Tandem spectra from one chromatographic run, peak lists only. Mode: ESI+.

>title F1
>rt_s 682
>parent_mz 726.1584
      M/Z    Height
===================
 725.8036        33
 726.1570       644
 726.4882       999

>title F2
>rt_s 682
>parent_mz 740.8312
      M/Z    Height
===================
 379.2389        54
 738.5062        64
 740.8315       999

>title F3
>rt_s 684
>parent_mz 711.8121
      M/Z    Height
===================
 117.0907        45
 409.2590        34
 438.2805        41
 496.3486        38
 711.8146       999

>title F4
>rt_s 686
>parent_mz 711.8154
      M/Z    Height
===================
 711.4792       735
 711.8144       999
 712.1489       679

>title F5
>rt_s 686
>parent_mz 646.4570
      M/Z    Height
===================
  80.9483       856
 365.1012       718
 389.2513       574
 409.2648       767
 467.3125       591
 505.3331       662
 563.3604       646
 643.4310       668
 643.7768       999
 644.1214       684

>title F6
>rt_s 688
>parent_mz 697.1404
      M/Z    Height
===================
 190.9034        98
 365.1024        51
 482.3160        35
 678.4595        34
 697.1405       999

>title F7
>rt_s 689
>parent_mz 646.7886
      M/Z    Height
===================
 380.2454       887
 409.2744       804
 438.2874       585
 447.2866       517
 496.3257       619
 496.8401       590
 621.4209       653
 643.4329       794
 643.7606       999
 644.1064       960

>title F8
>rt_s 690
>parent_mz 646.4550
      M/Z    Height
===================
 389.2527       468
 409.7720       512
 438.2969       434
 447.2928       917
 505.3275       584
 563.3821       430
 621.4135       685
 643.4265       762
 643.7766       685
 644.1054       999

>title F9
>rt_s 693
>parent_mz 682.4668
      M/Z    Height
===================
 135.0033        47
 682.4617       999

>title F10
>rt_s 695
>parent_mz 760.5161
      M/Z    Height
===================
 365.1087        57
 707.1472        45
 760.5125       999

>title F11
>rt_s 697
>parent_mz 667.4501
      M/Z    Height
===================
 135.0028        66
 365.1145        69
 400.2550        51
 438.7953        52
 667.4531       999

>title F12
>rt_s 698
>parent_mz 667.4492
      M/Z    Height
===================
 365.0988        49
 380.7502        35
 467.3046        36
 496.3267        35
 563.3838        35
 651.7670        51
 664.3840        29
 667.4499       999

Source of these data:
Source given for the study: food metagenome
MS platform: maXis
This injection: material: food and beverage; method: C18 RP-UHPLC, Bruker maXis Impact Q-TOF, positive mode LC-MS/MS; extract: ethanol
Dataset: Global Foodomics dataset 3500
